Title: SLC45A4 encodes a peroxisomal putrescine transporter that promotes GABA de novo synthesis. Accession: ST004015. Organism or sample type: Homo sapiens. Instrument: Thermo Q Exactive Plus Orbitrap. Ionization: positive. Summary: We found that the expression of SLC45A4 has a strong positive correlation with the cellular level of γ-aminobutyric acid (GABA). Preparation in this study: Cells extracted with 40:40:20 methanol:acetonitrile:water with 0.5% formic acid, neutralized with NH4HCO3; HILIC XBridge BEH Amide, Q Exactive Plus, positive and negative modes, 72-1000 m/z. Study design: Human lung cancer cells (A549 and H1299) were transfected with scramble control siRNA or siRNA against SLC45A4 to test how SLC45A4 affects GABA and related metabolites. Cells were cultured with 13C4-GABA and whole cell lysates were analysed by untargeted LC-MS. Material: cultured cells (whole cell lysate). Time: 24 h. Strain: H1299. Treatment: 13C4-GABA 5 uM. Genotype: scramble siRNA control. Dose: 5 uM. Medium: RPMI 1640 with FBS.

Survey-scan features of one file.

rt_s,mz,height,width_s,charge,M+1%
366,432.839,5.8e4,4,-,-
366,488.056,5.0e4,5,-,-
366,247.948,4.0e4,4,-,-
366,315.017,3.5e4,3,-,-
367,278.086,8.7e4,11,-,-
367,159.659,8.4e4,8,-,-
367,273.109,5.3e4,14,-,-
367,298.813,5.2e4,4,-,-
367,241.971,3.7e4,3,-,-
367,273.073,3.3e4,4,-,-
367,198.950,1.1e5,21,-,-
368,136.991,7.9e4,2,-,-
368,331.151,6.4e4,14,-,-
368,318.118,5.9e4,11,-,-
368,255.951,3.8e4,3,-,-
368,173.057,3.1e4,1,-,-
368,429.239,2.3e5,11,-,-
368,266.151,1.3e5,10,-,-
368,277.104,1.3e5,15,-,-
368,316.785,1.1e5,12,-,-
368,297.999,9.5e4,5,-,-
368,107.120,9.5e4,11,-,-
368,184.073,6.8e4,10,-,-
368,197.955,6.0e4,21,-,-
368,276.907,5.6e4,3,-,-
368,290.144,5.3e4,12,-,-
368,148.172,3.5e4,8,-,-
368,266.114,7.8e4,9,-,-
368,202.021,6.1e4,6,-,-
368,280.913,5.5e4,8,-,-
368,314.844,5.2e4,14,-,-
369,220.941,2.5e5,9,-,-
369,289.958,2.1e5,5,-,-
369,112.896,1.4e5,17,-,-
369,393.909,1.4e5,9,-,-
369,497.154,1.0e5,9,-,-
369,180.974,4.7e4,21,-,-
369,400.180,3.0e5,15,-,-
369,180.871,2.7e5,8,-,-
369,274.909,1.8e5,8,-,-
369,212.015,1.8e5,4,-,-
369,630.779,1.3e5,5,-,-
369,572.882,1.3e5,6,-,-
369,434.866,9.1e4,4,-,-
369,411.876,8.8e4,10,-,-
369,387.935,8.7e4,4,-,-
369,416.894,7.0e4,5,-,-
369,434.847,6.5e4,5,-,-
369,632.782,6.1e4,4,-,-
369,378.890,5.8e4,7,-,-
369,672.695,5.0e4,5,-,-
369,229.083,4.8e4,16,-,-
369,278.865,4.8e4,5,-,-
369,360.812,4.6e4,7,-,-
369,217.083,4.6e4,12,-,-
369,194.904,4.6e4,5,-,-
369,303.119,4.5e4,8,-,-
369,393.351,3.8e4,2,-,-
369,142.957,3.5e4,3,-,-
369,336.852,2.7e5,7,-,-
369,317.114,2.4e5,13,-,-
369,156.042,2.1e5,9,-,-
369,416.854,1.6e5,4,-,-
369,222.000,1.5e5,18,-,-
369,378.785,1.3e5,12,-,-
369,77.927,1.1e5,7,-,-
369,232.810,1.1e5,18,-,-
369,196.961,1.1e5,8,-,-
369,338.849,9.9e4,7,-,-
369,352.893,8.4e4,15,-,-
369,241.083,6.5e4,11,-,-
369,574.879,6.3e4,9,-,-
369,590.857,6.0e4,6,-,-
369,430.242,5.9e4,11,-,-
369,536.783,5.2e4,5,-,-
369,668.734,5.2e4,5,-,-
369,379.928,5.2e4,8,-,-
369,670.715,5.0e4,4,-,-
369,273.189,5.0e4,37,-,-
369,454.831,4.8e4,4,-,-
369,321.130,4.3e4,13,-,-
369,676.653,3.8e4,3,-,-
369,586.783,3.8e4,6,-,-
370,470.805,2.9e5,5,-,-
370,530.825,2.6e5,4,-,-
370,432.850,2.3e5,4,-,-
370,269.039,2.1e5,6,-,-
370,192.906,1.9e5,6,-,-
370,626.824,1.3e5,4,-,-
370,532.824,1.2e5,4,-,-
370,119.925,1.1e5,7,-,-
370,382.112,1.1e5,12,-,-
370,632.759,1.0e5,5,-,-
370,516.278,8.8e4,4,-,-
370,358.813,8.5e4,5,-,-
370,412.874,7.2e4,7,-,-
370,514.831,6.4e4,3,-,-
370,630.802,6.4e4,2,-,-
370,234.088,6.3e4,5,-,-
370,628.824,5.5e4,2,-,-
370,726.772,5.5e4,6,-,-
370,550.894,5.4e4,22,-,-
370,538.762,5.2e4,8,-,-
370,320.857,5.2e4,5,-,-
370,686.835,5.2e4,5,-,-
370,204.927,5.1e4,8,-,-
370,428.794,5.0e4,5,-,-
370,348.156,4.6e4,6,-,-
370,474.905,2.7e5,9,1,25
370,628.799,2.0e5,5,-,-
370,414.896,1.9e5,5,-,-
370,318.917,1.9e5,5,-,-
370,532.805,1.9e5,5,-,-
370,472.784,1.9e5,5,-,-
370,588.859,1.9e5,6,-,-
370,376.805,1.6e5,6,-,-
370,434.828,1.5e5,5,-,-
370,438.787,1.4e5,13,-,-
370,329.061,1.4e5,6,-,-
370,410.878,1.2e5,7,-,-
370,408.342,1.2e5,5,-,-
370,472.803,1.2e5,5,-,-
370,534.784,1.1e5,6,-,-
370,332.064,1.1e5,6,-,-
370,409.270,1.1e5,10,-,-
370,320.892,9.4e4,13,-,-
370,356.854,9.1e4,7,-,-
370,634.738,8.7e4,6,-,-
370,243.099,8.6e4,7,-,-
370,534.804,8.5e4,5,-,-
370,448.872,8.3e4,14,-,-
370,474.783,8.1e4,5,-,-
370,486.836,7.7e4,4,-,-
370,81.988,6.6e4,12,-,-
370,354.950,6.4e4,11,-,-
370,380.924,5.3e4,8,-,-
370,457.270,5.1e4,10,-,-
370,114.893,5.0e4,11,-,-
370,171.973,4.9e4,6,-,-
370,304.862,4.9e4,4,-,-
370,291.957,4.7e4,5,-,-
370,570.757,4.6e4,6,-,-
370,414.761,4.3e4,7,-,-
370,383.107,3.9e4,2,-,-
370,574.719,3.7e4,5,-,-
370,476.866,3.4e4,3,-,-
370,140.959,2.2e5,6,-,-
370,272.044,1.8e5,6,-,-
370,392.347,1.5e5,5,-,-
370,302.904,7.5e4,6,-,-
370,388.860,7.2e4,5,-,-
370,190.055,6.8e4,15,-,-
370,512.873,6.2e4,4,-,-
370,130.123,5.9e4,14,-,-
370,568.781,5.7e4,4,-,-
370,666.758,5.3e4,4,-,-
370,418.853,5.2e4,4,-,-
370,258.878,5.1e4,15,-,-
370,420.867,5.0e4,9,-,-
370,237.891,4.9e4,10,-,-
370,287.125,4.9e4,14,-,-
370,614.813,4.5e4,8,-,-
370,322.874,4.2e4,5,-,-
370,264.253,3.5e4,3,-,-
371,424.281,2.5e5,9,-,-
371,231.084,1.5e5,5,-,-
371,474.764,1.4e5,8,-,-
371,276.867,1.4e5,6,-,-
371,139.914,1.2e5,17,-,-
371,298.922,7.6e4,12,-,-
371,317.923,6.7e4,5,-,-
371,166.950,5.2e4,6,-,-
371,674.674,4.6e4,9,-,-
371,710.792,4.6e4,8,-,-
371,339.026,4.6e4,3,-,-
371,509.853,4.0e4,6,-,-
371,508.855,3.8e4,3,-,-
371,209.105,3.6e4,3,-,-
371,267.107,3.4e4,2,-,-
371,276.850,1.9e5,7,-,-
371,249.052,1.2e5,13,-,-
371,347.182,9.4e4,15,-,-
371,140.917,9.2e4,11,-,-
371,412.763,8.8e4,7,-,-
371,206.146,6.0e4,261,-,-
371,122.071,5.8e4,10,-,-
371,576.698,5.4e4,11,-,-
371,325.142,4.3e4,30,-,-
371,371.315,3.2e4,4,-,-
371,172.979,5.6e4,6,-,-
371,179.876,4.3e4,7,-,-
372,279.952,2.2e5,14,-,-
372,314.897,1.5e5,10,-,-
372,476.743,1.3e5,12,-,-
372,536.764,1.0e5,10,-,-
372,191.050,9.5e4,14,-,-
372,416.873,9.3e4,7,-,-
372,414.743,7.9e4,11,-,-
372,418.869,7.6e4,6,-,-
372,425.285,6.9e4,7,-,-
372,612.816,6.2e4,10,-,-
372,206.006,6.2e4,6,-,-
372,436.827,5.8e4,5,-,-
372,396.899,4.9e4,9,-,-
372,84.912,4.4e4,9,-,-
372,478.322,4.2e4,9,-,-
372,438.806,3.8e4,6,-,-
372,182.009,3.4e4,5,-,-
372,338.831,2.4e5,14,-,-
372,313.899,1.4e5,14,-,-
372,636.718,8.5e4,9,-,-
372,322.890,6.5e4,13,-,-
372,175.152,5.2e4,6,-,-
372,281.951,5.2e4,13,-,-
372,129.649,4.8e4,2,-,-
372,318.895,1.3e5,14,-,-
372,436.808,1.0e5,9,-,-
372,401.173,1.0e5,12,-,-
372,175.180,8.9e4,9,-,-
372,340.829,7.3e4,13,-,-
372,192.966,6.6e4,10,-,-
372,98.926,6.3e4,12,-,-
372,245.114,6.0e4,12,-,-
372,553.089,3.9e4,5,-,-
373,234.839,1.3e5,13,-,-
373,115.619,9.2e4,9,-,-
373,478.741,7.2e4,9,-,-
373,322.141,6.5e4,10,-,-
373,488.807,5.8e4,12,-,-
373,440.785,5.1e4,11,-,-
373,540.741,4.8e4,7,-,-
373,159.185,1.4e5,10,-,-
373,476.762,5.7e4,8,-,-
373,282.947,4.8e4,17,-,-
373,638.698,1.4e5,12,-,-
373,329.208,1.3e5,14,-,-
373,538.743,7.1e4,12,-,-
373,235.076,5.8e4,13,-,-
373,188.068,3.7e4,3,-,-
373,134.081,3.2e4,4,-,-
374,223.999,4.4e4,21,-,-
374,194.854,1.1e5,23,-,-
374,162.899,9.1e4,20,-,-
374,285.182,8.1e4,12,-,-
374,232.102,8.1e4,13,-,-
374,354.081,7.2e4,12,-,-
374,640.697,6.8e4,12,-,-
374,233.097,5.5e4,15,-,-
375,333.128,4.9e4,16,-,-
375,208.110,3.9e4,4,-,-
375,416.740,3.4e4,2,-,-
375,334.863,1.2e5,19,-,-
375,202.096,5.9e4,5,-,-
375,122.964,4.9e4,17,-,-
375,195.881,4.7e4,21,-,-
375,168.154,4.1e4,9,-,-
375,360.813,3.8e4,8,-,-
375,277.826,3.6e4,9,-,-
375,255.951,3.5e4,5,-,-
375,256.973,8.8e4,20,-,-
375,187.191,5.2e4,32,-,-
375,488.056,4.8e4,13,-,-
375,154.645,4.0e4,3,-,-
375,148.172,3.6e4,17,-,-
376,224.186,1.4e5,13,-,-
376,432.840,8.4e4,11,-,-
376,298.813,7.0e4,12,-,-
376,217.047,3.4e4,9,-,-
376,147.162,1.4e5,20,-,-
376,214.962,1.1e5,22,-,-
376,223.191,1.4e5,5,-,-
376,291.096,4.6e4,14,-,-
376,235.012,3.3e4,5,-,-
376,128.107,3.2e4,15,-,-
377,187.120,4.1e4,6,-,-
377,216.867,7.6e4,14,-,-
377,162.114,4.4e4,5,-,-
377,170.154,1.3e5,7,-,-
377,252.918,6.0e4,18,-,-
378,166.135,7.7e4,6,-,-
378,164.141,1.8e5,7,-,-
378,292.853,5.7e4,9,-,-
378,157.097,5.5e4,9,-,-
378,163.125,4.1e4,4,-,-
378,390.830,3.4e4,5,-,-
378,248.169,3.3e4,16,-,-
378,98.072,3.2e4,18,-,-
379,211.012,9.6e4,18,-,-
379,395.967,3.9e4,11,-,-
380,132.089,3.5e4,8,-,-
380,143.081,3.4e4,11,-,-
380,298.948,3.2e4,8,-,-
380,135.097,4.4e4,12,-,-
380,160.181,4.8e4,17,-,-
380,255.097,4.1e4,11,-,-
381,87.092,6.8e4,18,-,-
381,96.045,4.7e4,14,-,-
381,147.171,4.1e4,9,-,-
382,230.247,4.9e4,16,-,-
382,296.242,3.2e4,9,-,-
382,177.007,6.9e4,15,-,-
382,89.079,4.9e4,16,-,-
382,166.086,4.8e4,12,-,-
382,222.112,4.7e4,13,-,-
382,252.188,3.9e4,13,-,-
382,207.992,3.3e4,11,-,-
382,150.112,5.4e4,13,-,-
382,327.007,4.6e4,15,-,-
382,141.998,3.6e4,13,-,-
383,149.059,1.1e5,14,-,-
383,452.917,8.1e4,15,-,-
383,240.130,4.5e4,13,-,-
383,202.000,4.0e4,15,-,-
383,164.078,3.4e4,10,-,-
383,202.056,1.4e5,15,-,-
383,276.125,1.3e5,16,-,-
383,231.254,1.2e5,33,-,-
383,90.092,8.9e4,14,-,-
383,100.087,6.8e4,17,-,-
383,202.180,5.9e4,16,-,-
383,115.095,5.2e4,17,-,-
383,122.074,3.7e4,2,-,-
384,204.015,7.2e4,18,-,-
384,165.965,4.9e4,14,-,-
384,124.076,4.3e4,15,-,-
384,167.964,3.5e4,10,-,-
384,157.133,3.3e4,13,-,-
384,122.081,2.3e5,14,-,-
384,146.980,1.0e5,13,-,-
384,139.018,5.0e4,14,-,-
384,224.128,3.5e4,12,-,-
384,297.903,3.4e4,8,-,-
384,333.152,3.2e4,7,-,-
384,264.253,4.5e4,16,-,-
384,309.226,4.5e4,14,-,-
384,97.992,4.3e4,16,-,-
384,326.253,4.1e4,13,-,-
384,245.042,3.7e4,15,-,-
384,157.049,3.3e4,8,-,-
384,110.060,3.2e4,8,-,-
384,200.128,3.2e4,11,-,-
384,141.065,3.1e4,9,-,-
385,240.180,9.0e4,10,-,-
385,92.071,5.6e4,12,-,-
385,156.138,5.2e4,17,-,-
385,256.175,5.1e4,10,-,-
385,352.123,4.1e4,15,-,-
385,180.995,3.9e4,11,-,-
385,166.048,3.7e4,7,-,-
385,156.149,3.5e4,13,-,-
385,165.112,3.3e4,7,-,-
385,193.143,2.9e5,13,-,-
385,106.086,1.4e5,15,-,-
385,308.279,9.4e4,14,-,-
385,323.039,9.0e4,8,-,-
385,371.315,5.6e4,15,-,-
385,219.017,4.9e4,19,-,-
385,183.032,4.5e4,16,-,-
385,401.206,4.3e4,12,-,-
385,310.222,4.2e4,13,-,-
385,90.055,4.0e4,17,-,-
385,76.076,3.6e4,9,-,-
385,388.341,3.4e4,12,-,-
385,228.195,1.3e5,13,-,-
385,239.665,7.5e4,16,-,-
385,115.087,6.0e4,20,-,-
385,147.112,5.0e4,18,-,-
385,336.310,4.1e4,9,-,-
386,118.086,3.0e5,14,-,-
386,406.279,2.5e5,7,1,25
386,360.180,2.4e5,13,-,-
386,196.154,1.6e5,10,-,-
386,332.148,1.3e5,15,-,-
386,238.201,1.3e5,10,-,-
386,388.211,1.0e5,9,-,-
386,152.107,8.6e4,16,-,-
386,436.941,8.3e4,16,-,-
386,339.017,7.9e4,10,-,-
386,315.122,6.2e4,16,-,-
386,223.058,6.1e4,17,-,-
386,444.379,5.9e4,12,-,-
386,159.970,5.7e4,19,-,-
386,244.190,5.4e4,12,-,-
386,139.050,5.1e4,13,-,-
386,431.383,4.7e4,10,-,-
386,130.086,4.6e4,14,-,-
386,239.148,4.5e4,11,-,-
386,247.226,4.4e4,14,-,-
386,239.018,4.3e4,6,-,-
386,113.071,4.2e4,14,-,-
386,256.154,4.2e4,13,-,-
386,146.081,3.9e4,13,-,-
386,340.996,3.6e4,5,-,-
386,219.174,3.6e4,15,-,-
386,156.102,3.5e4,10,-,-
386,277.127,1.7e5,14,-,-
386,354.941,1.6e5,12,-,-
386,210.169,1.1e5,12,-,-
386,119.073,1.1e5,5,-,-
386,284.185,9.6e4,10,-,-
